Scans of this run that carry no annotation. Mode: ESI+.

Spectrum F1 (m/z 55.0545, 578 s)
- ++++ > 50 %: 55.055
- +++ 20–50 %: 53.039
- ++ 5–20 %: 53.003
- + ≤ 5 %: 51.023

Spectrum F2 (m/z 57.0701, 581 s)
- ++++ > 50 %: 53.003

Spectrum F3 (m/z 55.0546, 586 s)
- ++++ > 50 %: 55.055
- +++ 20–50 %: 53.039
- ++ 5–20 %: 53.003

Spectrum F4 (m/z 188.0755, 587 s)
- ++++ > 50 %: 146.018
- +++ 20–50 %: 109.052 108.044
- + ≤ 5 %: 116.107

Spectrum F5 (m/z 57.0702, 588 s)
- ++++ > 50 %: 53.003

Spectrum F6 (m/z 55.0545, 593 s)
- ++++ > 50 %: 55.055
- +++ 20–50 %: 53.039
- ++ 5–20 %: 53.003
- + ≤ 5 %: 51.023

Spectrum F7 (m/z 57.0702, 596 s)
- ++++ > 50 %: 53.003

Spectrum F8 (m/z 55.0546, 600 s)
- ++++ > 50 %: 55.055
- +++ 20–50 %: 53.039
- ++ 5–20 %: 53.003
- + ≤ 5 %: 51.023

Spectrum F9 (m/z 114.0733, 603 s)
- ++++ > 50 %: 91.057 72.937
- +++ 20–50 %: 90.948 73.047
- ++ 5–20 %: 108.958 72.081
- + ≤ 5 %: 93.036 71.029 68.050 86.071

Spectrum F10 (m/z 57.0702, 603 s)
- ++++ > 50 %: 53.003

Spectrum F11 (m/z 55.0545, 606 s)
- ++++ > 50 %: 55.055
- +++ 20–50 %: 53.039
- ++ 5–20 %: 53.003
- + ≤ 5 %: 51.023 50.015

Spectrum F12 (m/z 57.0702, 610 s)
- ++++ > 50 %: 53.002

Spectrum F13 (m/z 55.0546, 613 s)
- ++++ > 50 %: 55.055
- +++ 20–50 %: 53.039
- ++ 5–20 %: 53.003
- + ≤ 5 %: 51.023

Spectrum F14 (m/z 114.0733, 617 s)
- ++++ > 50 %: 91.057 72.937
- +++ 20–50 %: 90.948 73.047
- ++ 5–20 %: 108.958 72.081
- + ≤ 5 %: 93.037 68.050 86.071 71.029

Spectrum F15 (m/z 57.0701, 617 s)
- ++++ > 50 %: 53.003

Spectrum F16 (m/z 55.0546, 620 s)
- ++++ > 50 %: 55.055
- +++ 20–50 %: 53.039
- ++ 5–20 %: 53.003
- + ≤ 5 %: 51.023

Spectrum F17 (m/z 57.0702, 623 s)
- ++++ > 50 %: 53.003

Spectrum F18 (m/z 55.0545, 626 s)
- ++++ > 50 %: 55.055
- +++ 20–50 %: 53.039
- ++ 5–20 %: 53.003
- + ≤ 5 %: 51.023

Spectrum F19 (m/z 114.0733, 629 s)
- ++++ > 50 %: 91.057
- +++ 20–50 %: 72.937 90.948 73.047
- ++ 5–20 %: 108.958 72.081
- + ≤ 5 %: 86.071 71.029 93.037

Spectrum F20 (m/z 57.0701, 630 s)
- ++++ > 50 %: 53.002

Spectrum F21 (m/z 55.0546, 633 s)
- ++++ > 50 %: 55.055
- +++ 20–50 %: 53.039
- ++ 5–20 %: 53.003
- + ≤ 5 %: 51.023

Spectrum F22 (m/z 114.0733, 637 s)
- ++++ > 50 %: 91.057
- +++ 20–50 %: 72.937 90.948 73.047
- ++ 5–20 %: 108.958 72.081
- + ≤ 5 %: 71.029 93.037 86.071

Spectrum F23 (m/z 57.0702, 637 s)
- ++++ > 50 %: 53.003

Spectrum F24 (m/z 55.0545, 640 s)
- ++++ > 50 %: 55.055
- +++ 20–50 %: 53.039
- ++ 5–20 %: 53.003
- + ≤ 5 %: 51.023

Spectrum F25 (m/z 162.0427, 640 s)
- ++++ > 50 %: 119.037
- +++ 20–50 %: 162.043
- ++ 5–20 %: 144.053
- + ≤ 5 %: 84.068 116.058

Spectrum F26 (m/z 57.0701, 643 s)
- ++++ > 50 %: 53.003

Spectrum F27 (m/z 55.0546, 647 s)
- ++++ > 50 %: 55.055
- +++ 20–50 %: 53.039
- ++ 5–20 %: 53.003
- + ≤ 5 %: 50.003

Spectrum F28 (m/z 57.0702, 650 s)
- ++++ > 50 %: 53.003

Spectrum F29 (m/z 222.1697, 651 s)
- ++++ > 50 %: 187.059 205.115 188.111 204.105
- +++ 20–50 %: 92.081 116.090 144.022 139.015 160.211 59.958

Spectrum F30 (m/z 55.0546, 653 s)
- ++++ > 50 %: 55.055
- +++ 20–50 %: 53.039
- ++ 5–20 %: 53.003
- + ≤ 5 %: 51.023

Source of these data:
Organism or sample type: Homo sapiens
Method: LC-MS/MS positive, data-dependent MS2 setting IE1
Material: serum
Dataset: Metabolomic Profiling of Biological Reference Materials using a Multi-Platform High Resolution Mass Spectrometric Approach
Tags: Metabolomics, Biofluid
